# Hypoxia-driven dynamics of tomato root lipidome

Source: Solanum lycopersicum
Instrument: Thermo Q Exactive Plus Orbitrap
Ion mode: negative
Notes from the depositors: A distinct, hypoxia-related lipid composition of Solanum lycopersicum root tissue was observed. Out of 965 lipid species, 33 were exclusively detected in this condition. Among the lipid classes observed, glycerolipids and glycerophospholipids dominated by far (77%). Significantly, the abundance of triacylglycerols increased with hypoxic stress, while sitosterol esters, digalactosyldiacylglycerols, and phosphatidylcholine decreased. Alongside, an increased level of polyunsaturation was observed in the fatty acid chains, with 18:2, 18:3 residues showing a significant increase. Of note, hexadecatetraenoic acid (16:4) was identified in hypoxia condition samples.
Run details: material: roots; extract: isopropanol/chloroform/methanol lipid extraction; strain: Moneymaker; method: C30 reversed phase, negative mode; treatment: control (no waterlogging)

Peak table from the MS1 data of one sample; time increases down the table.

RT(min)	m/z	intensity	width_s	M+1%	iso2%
16.98	341.857	1.3e5	15	-	-
16.98	146.922	1.0e5	19	-	-
16.98	162.019	8.2e4	353	17	-
16.98	150.888	7.4e4	13	-	-
17.00	160.973	4.3e5	192	-	-
17.00	135.894	1.5e5	14	-	-
17.00	158.968	9.3e4	20	-	-
17.00	115.915	8.6e4	15	-	-
17.02	115.960	7.2e4	8	-	-
17.04	132.899	7.3e4	14	-	-
17.04	158.911	7.2e4	3	-	-
17.05	114.933	3.3e5	4	-	-
17.05	158.981	8.8e4	5	-	-
17.08	862.654	1.4e5	15	-	-
17.09	932.676	5.3e5	12	-	-
17.10	714.507	1.1e5	11	44	-
17.10	158.967	8.0e4	15	-	-
17.11	933.679	3.2e5	9	29	-
17.11	127.039	6.4e4	10	-	-
17.12	113.023	1.8e5	3	-	-
17.12	159.039	8.1e4	15	-	-
17.12	115.959	8.0e4	9	-	-
17.12	176.912	6.8e4	6	-	-
17.15	112.980	1.6e5	24	-	-
17.17	133.922	4.8e5	7	-	-
17.17	129.054	8.1e4	367	-	-
17.18	144.930	6.4e4	9	-	-
17.20	134.921	1.3e5	10	-	-
17.20	158.981	9.2e4	12	-	-
17.21	115.879	1.1e5	7	-	-
17.21	158.910	8.5e4	19	-	-
17.21	870.623	7.9e4	10	49	-
17.21	144.866	7.6e4	7	-	-
17.21	116.924	7.3e4	19	-	-
17.21	158.969	7.1e4	7	-	-
17.22	114.933	4.2e5	4	-	-
17.22	112.945	1.6e5	6	-	-
17.26	134.921	1.6e5	15	-	-
17.26	115.915	1.1e5	17	-	-
17.26	115.879	1.0e5	13	-	-
17.26	144.916	8.5e4	21	-	-
17.26	158.911	7.5e4	14	-	-
17.26	144.867	7.0e4	11	-	-
17.27	199.850	1.7e5	19	-	-
17.27	146.927	1.4e5	100	-	-
17.27	118.931	8.3e4	72	-	-
17.28	117.924	1.6e5	91	-	-
17.28	842.588	1.2e5	22	-	-
17.28	115.924	1.2e5	84	-	-
17.28	115.960	1.1e5	13	-	-
17.28	144.928	8.2e4	16	-	-
17.29	117.918	4.3e5	45	-	-
17.29	130.928	2.5e5	29	-	-
17.29	417.876	7.9e4	13	-	-
17.29	144.979	7.6e4	14	-	-
17.29	159.040	7.4e4	16	-	-
17.30	114.933	4.3e5	2	-	-
17.30	145.926	1.6e5	22	-	-
17.30	462.404	8.5e4	7	26	-
17.30	100.925	3.5e5	3	-	-
17.30	101.923	1.1e5	61	-	-
17.32	160.934	1.1e5	17	-	-
17.32	115.915	9.8e4	13	-	-
17.32	158.982	8.1e4	9	-	-
17.33	461.400	2.0e5	9	-	-
17.33	303.899	2.0e5	17	24	-
17.33	117.924	1.2e5	39	-	-
17.33	115.916	8.3e4	5	-	-
17.34	828.577	2.8e5	13	54	14
17.34	745.559	9.9e4	10	21	-
17.34	257.908	8.4e4	123	-	-
17.35	112.981	1.5e5	24	-	-
17.38	113.022	1.1e5	3	-	-
17.39	114.933	3.0e5	3	-	-
17.39	744.556	1.8e5	13	-	-
17.39	112.945	1.8e5	7	-	-
17.39	112.980	1.7e5	9	-	-
17.39	843.595	7.1e4	8	-	-
17.41	149.936	4.2e5	15	-	-
17.41	158.967	7.1e4	11	-	-
17.47	112.980	1.6e5	6	-	-
17.48	113.023	2.0e5	3	-	-
17.48	294.950	7.3e4	70	-	-
17.50	100.925	2.5e5	11	-	-
17.50	112.980	1.8e5	8	-	-
17.50	146.922	1.3e5	10	-	-
17.50	248.960	1.2e5	39	-	-
17.51	158.990	6.6e4	3	-	-
17.55	113.023	1.9e5	8	-	-
17.57	114.933	3.6e5	10	-	-
17.57	844.652	1.8e5	9	48	13
17.58	149.936	4.3e5	10	-	-
17.58	112.944	1.3e5	6	-	-
17.59	112.980	1.7e5	15	-	-
17.59	846.623	9.9e4	13	47	13
17.59	115.915	8.8e4	8	-	-
17.60	144.916	6.7e4	11	-	-
17.60	127.039	6.4e4	15	-	-
17.61	158.981	7.7e4	12	-	-
17.63	130.928	2.2e5	22	-	-
17.63	609.558	7.7e4	10	39	-
17.63	335.912	6.6e4	12	27	-
17.64	765.529	2.0e5	7	46	17
17.65	114.933	3.8e5	5	4	-
17.65	115.915	1.0e5	10	-	-
17.65	115.878	9.2e4	8	-	-
17.65	144.916	7.6e4	14	-	-
17.65	144.865	6.7e4	23	-	-
17.65	811.519	6.4e4	9	77	-
17.67	176.912	2.6e5	3	-	-
17.70	149.936	4.5e5	36	-	-
17.70	874.663	2.7e5	15	53	-
17.70	274.896	1.4e5	30	-	-
17.70	260.899	1.3e5	27	-	-
17.72	259.901	4.9e5	28	7	-
17.72	201.858	2.1e5	26	-	-
17.74	112.946	1.7e5	22	-	-
17.74	334.855	1.2e5	27	-	-
17.74	135.894	1.1e5	28	-	-
17.74	198.864	9.8e4	24	-	-
17.74	280.898	7.5e4	31	-	-
17.75	783.574	1.3e5	9	29	-
17.75	158.981	7.9e4	12	-	-
17.77	256.906	2.4e5	26	-	-
17.78	782.571	2.5e5	10	-	-
17.78	112.980	1.9e5	18	-	-
17.78	158.968	9.2e4	44	-	-
17.79	242.906	6.7e4	29	-	-
17.81	136.890	3.1e5	18	-	-
17.81	946.691	9.6e4	12	64	23
17.81	146.922	8.9e4	9	-	-
17.82	113.023	1.6e5	4	-	-
17.82	115.959	8.9e4	28	-	-
17.82	115.915	7.9e4	5	-	-
17.85	112.946	1.3e5	3	-	-
17.85	158.990	8.4e4	25	-	-
17.85	115.880	6.4e4	3	-	-
17.88	114.933	3.7e5	27	-	-
17.89	117.918	4.3e5	17	-	-
17.89	115.915	9.3e4	9	-	-
17.90	112.945	1.6e5	10	-	-
17.90	115.879	1.0e5	20	-	-
17.90	158.910	8.3e4	19	-	-
17.90	130.928	2.2e5	12	-	-
17.90	796.587	1.2e5	8	50	-
17.92	112.980	1.7e5	15	-	-
17.93	956.614	1.1e5	8	57	25
17.94	159.038	7.7e4	16	-	-
17.95	158.983	8.0e4	6	-	-
17.98	113.023	1.8e5	10	-	-
17.98	159.039	7.9e4	18	-	-
18.01	158.982	8.6e4	6	-	-
18.04	113.023	2.0e5	5	-	-
18.05	114.989	1.3e5	251	-	-
18.05	782.561	1.1e5	10	71	22
18.05	773.580	9.2e4	11	-	-
18.06	736.571	1.1e5	9	50	12
18.06	158.982	7.8e4	2	-	-
18.07	130.928	2.1e5	11	-	-
18.07	112.980	1.7e5	13	-	-
18.09	239.060	7.1e4	6	-	-
18.10	100.925	2.7e5	4	-	-
18.10	668.584	1.5e5	11	40	-
18.10	158.981	8.4e4	11	-	-
18.12	115.915	9.8e4	7	-	-
18.12	144.916	8.0e4	20	-	-
18.13	112.980	1.5e5	9	-	-
18.14	114.933	4.0e5	4	-	-
18.14	115.879	1.1e5	13	-	-
18.14	160.934	9.5e4	86	-	-
18.16	874.663	1.8e5	14	62	23
18.16	117.924	1.3e5	20	-	-
18.19	112.980	1.5e5	12	-	-
18.19	115.915	1.1e5	13	-	-
18.19	144.916	9.0e4	11	-	-
18.22	134.921	1.7e5	59	-	-
18.22	115.960	1.1e5	20	14	-
18.22	160.990	8.7e4	34	-	-
18.24	117.918	4.7e5	30	-	-
18.24	101.932	4.5e5	15	-	-
18.24	868.608	8.1e4	9	57	-
18.24	335.912	7.1e4	11	-	-
18.25	854.592	2.8e5	14	55	-
18.26	146.921	3.2e5	98	-	-
18.26	130.928	2.9e5	20	-	-
18.28	115.915	9.7e4	11	-	-
18.29	113.023	1.7e5	11	-	-
18.29	118.931	8.6e4	43	-	-
18.30	144.917	7.6e4	10	-	-
18.31	158.982	8.4e4	16	-	-
18.35	766.582	4.6e5	11	46	13
18.35	884.639	2.9e5	12	-	-
18.35	115.915	8.9e4	5	-	-
18.35	652.587	7.4e4	9	46	-
18.36	812.572	4.6e5	12	60	21
18.39	114.933	4.3e5	34	-	-
18.39	885.643	1.5e5	12	-	-
18.40	115.879	1.1e5	17	-	-
18.43	115.960	9.5e4	9	-	-
18.43	144.916	7.7e4	19	-	-
18.44	159.039	9.0e4	25	-	-
18.45	115.880	1.1e5	4	-	-
18.47	190.888	8.8e4	34	-	-
18.47	158.968	8.7e4	11	-	-
18.48	149.936	4.6e5	48	-	-
18.48	218.877	1.1e5	54	-	-
18.48	856.603	6.8e4	19	47	-
18.48	116.924	6.4e4	24	-	-
18.49	160.973	4.3e5	20	-	-
18.49	113.023	2.1e5	4	-	-
18.49	112.980	1.9e5	21	-	-
18.49	115.915	1.0e5	18	-	-
18.49	115.959	1.0e5	5	-	-
18.49	158.967	9.3e4	31	-	-
18.49	144.978	6.9e4	13	-	-
18.52	133.922	5.1e5	4	-	-
18.52	158.982	8.8e4	7	-	-
18.53	134.894	4.2e5	2	-	-
18.53	114.989	1.3e5	46	-	-
18.54	113.024	1.3e5	3	-	-
18.54	115.916	9.0e4	10	-	-
18.56	158.990	9.6e4	68	-	-
18.58	144.978	6.5e4	6	-	-
18.58	113.023	2.1e5	4	-	-
18.58	115.959	1.0e5	5	-	-
18.58	158.981	8.5e4	7	-	-
18.62	872.639	3.1e5	10	50	18
18.62	100.925	3.0e5	9	-	-
18.62	112.945	1.8e5	9	-	-
18.62	115.879	1.0e5	19	-	-
18.62	158.909	9.1e4	17	-	-
18.63	856.652	1.2e5	7	47	-
18.63	224.880	1.0e5	192	-	-
18.65	115.915	9.8e4	12	-	-
18.66	113.023	2.1e5	4	-	-
18.66	112.980	1.8e5	13	-	-
18.66	158.968	9.0e4	21	-	-
18.66	144.917	7.3e4	11	-	-
18.67	117.924	1.3e5	38	-	-
18.67	137.023	8.4e4	42	-	-
18.69	115.880	8.2e4	5	-	-
18.70	117.918	4.1e5	11	-	-
18.70	130.928	2.5e5	30	-	-
18.70	112.946	1.6e5	7	-	-
18.74	133.922	5.3e5	4	-	-
18.75	112.945	1.5e5	7	-	-
18.75	134.921	1.5e5	10	-	-
18.75	274.896	1.4e5	15	-	-
18.75	198.864	7.4e4	20	-	-
18.75	144.978	6.3e4	10	-	-
18.76	113.023	1.6e5	3	-	-
18.77	115.915	1.0e5	9	-	-
18.79	112.946	1.7e5	10	-	-
18.79	998.723	8.9e4	13	77	-
18.79	784.587	3.0e5	10	-	-
18.80	112.980	1.6e5	11	-	-
18.83	785.590	1.5e5	10	30	-
18.83	134.921	1.3e5	5	-	-
18.83	158.981	1.0e5	14	-	-
18.83	159.039	8.7e4	27	-	-
18.84	333.856	1.1e5	41	-	-
18.84	115.960	8.6e4	7	-	-
18.85	115.959	1.1e5	29	-	-
18.85	116.924	7.8e4	4	-	-
18.88	113.023	2.0e5	9	-	-
18.90	112.980	1.8e5	8	-	-
18.93	112.980	1.8e5	11	-	-
18.94	294.950	7.7e4	27	-	-
18.95	112.945	1.6e5	6	-	-
18.95	144.866	8.3e4	15	-	-
18.95	158.909	7.9e4	8	-	-
18.95	127.039	6.7e4	12	-	-
18.97	117.918	4.4e5	18	-	-
18.97	213.910	3.2e5	128	-	-
18.97	336.856	1.7e5	36	-	-
18.97	115.915	1.0e5	25	-	-
18.98	101.932	4.3e5	58	7	-
18.98	113.024	1.5e5	10	-	-
18.98	330.857	1.0e5	41	-	-
18.98	335.856	7.6e4	40	-	-
19.00	130.928	2.6e5	7	-	-
19.00	116.924	8.0e4	13	-	-
19.01	210.916	1.6e5	125	-	-
19.01	134.921	1.6e5	22	-	-
19.01	115.924	1.2e5	68	-	-
19.01	144.928	8.7e4	36	-	-
19.01	335.912	7.4e4	14	-	-
19.03	214.909	9.7e4	40	-	-
19.03	144.979	7.3e4	18	-	-
19.04	115.880	8.3e4	3	-	-
19.05	100.925	3.2e5	10	-	-
19.05	118.931	8.7e4	48	-	-
19.08	118.923	4.9e5	15	-	-
19.08	130.928	2.7e5	9	-	-
19.08	112.945	1.6e5	5	-	-
19.08	128.927	9.6e4	46	-	-
19.09	134.893	5.3e5	11	-	-
19.09	228.905	1.6e5	38	-	-
19.09	118.935	1.5e5	129	9	-
19.09	103.039	1.4e5	316	-	-
19.09	115.879	1.1e5	12	-	-
19.09	144.916	8.5e4	40	-	-
19.09	144.866	7.7e4	16	-	-
19.09	338.858	7.3e4	38	-	-
19.11	117.924	1.5e5	44	-	-
19.11	860.639	9.5e4	9	48	-
19.12	102.931	1.4e5	48	-	-
19.14	826.588	1.2e5	9	61	22
19.14	712.610	1.2e5	17	50	-
19.14	127.039	6.9e4	13	-	-
19.16	112.946	1.6e5	14	-	-
19.16	113.022	8.7e4	6	-	-
19.18	160.973	4.3e5	27	-	-
19.18	780.598	1.2e5	9	44	-
19.21	100.925	3.4e5	9	-	-
19.21	112.980	1.8e5	18	-	-
19.22	113.023	1.8e5	5	-	-
19.22	115.960	9.8e4	12	-	-
19.22	799.584	6.4e4	10	-	-
19.25	130.928	2.2e5	4	-	-
19.25	134.921	1.2e5	3	-	-
19.25	158.982	1.0e5	3	-	-
19.25	116.924	7.3e4	11	-	-
19.27	842.672	8.0e4	13	56	-
19.28	782.525	1.4e5	10	65	22
19.29	115.915	1.0e5	15	-	-
19.31	543.479	7.1e4	11	48	-
19.33	160.917	3.9e5	98	-	-
19.33	134.921	1.7e5	9	-	-
19.33	116.931	6.8e4	130	-	-
19.34	149.936	4.5e5	48	-	-
19.34	118.931	8.5e4	12	-	-
19.35	127.039	6.6e4	7	-	-
19.39	114.933	4.5e5	36	-	-
19.39	130.928	2.7e5	20	-	-
19.39	737.594	1.0e5	9	56	-
19.39	956.666	8.8e4	16	48	21
19.40	117.918	5.0e5	36	-	-
19.40	868.608	3.0e5	15	54	-
19.40	131.914	2.4e5	24	-	-
19.40	101.923	1.1e5	30	-	-
19.40	118.931	8.6e4	17	-	-
19.40	783.600	8.5e4	9	-	-
19.40	144.916	7.6e4	9	-	-
19.40	814.587	7.6e4	7	64	-
19.44	879.636	2.0e5	11	61	28
19.44	112.945	1.6e5	4	-	-
19.44	112.980	1.6e5	20	-	-
19.44	158.909	1.2e5	3	-	-
19.44	115.879	1.1e5	6	-	-
19.44	144.866	7.1e4	8	-	-
19.44	233.930	6.4e4	3	-	-
19.45	144.916	7.5e4	18	-	-
19.47	115.915	1.0e5	20	-	-
19.48	100.925	2.9e5	3	-	-
19.49	158.969	1.1e5	10	-	-
19.49	115.916	9.5e4	8	-	-
19.49	158.968	9.3e4	15	-	-
19.49	144.918	6.7e4	9	-	-
19.50	898.655	1.1e5	13	57	-
19.52	113.023	1.8e5	6	-	-
19.53	144.979	6.7e4	25	-	-
19.54	115.960	1.1e5	25	-	-
19.54	853.620	9.4e4	9	66	-
19.54	159.039	9.3e4	15	-	-
19.55	144.928	7.2e4	9	-	-
19.55	116.924	6.8e4	12	-	-
19.57	870.622	2.5e5	12	51	15
19.57	780.598	1.9e5	12	48	14
19.59	826.588	2.1e5	13	63	20
19.59	712.610	2.1e5	12	58	14
19.59	158.982	9.6e4	6	-	-
19.60	112.980	1.8e5	12	-	-
19.61	113.022	1.6e5	4	-	-
19.63	112.980	1.7e5	5	-	-
19.64	127.039	6.4e4	19	-	-
19.65	231.931	2.6e5	54	-	-
19.67	772.587	9.0e4	10	52	-
19.67	257.908	6.5e4	41	-	-
19.68	810.602	8.4e4	10	56	21
19.72	112.946	1.9e5	6	-	-
19.73	112.980	2.0e5	5	-	-
19.73	248.960	1.6e5	21	-	-
19.73	158.990	8.9e4	70	-	-
19.74	113.023	2.3e5	9	-	-
19.74	146.922	1.2e5	17	11	-
19.76	180.972	7.3e4	39	-	-
19.77	113.925	4.2e5	4	-	-
19.77	112.980	2.0e5	10	-	-
19.77	114.989	1.6e5	65	-	-
19.80	527.447	1.5e5	10	49	-
19.82	112.945	1.7e5	10	-	-
19.82	271.016	7.1e4	44	-	-
19.82	158.967	6.3e4	14	-	-
19.84	160.973	4.4e5	7	4	-
19.84	100.925	2.7e5	8	-	-
19.86	872.684	2.5e5	10	64	20
19.86	144.978	7.3e4	6	-	-
19.88	117.918	4.5e5	9	-	-
19.88	867.636	1.5e5	9	44	23
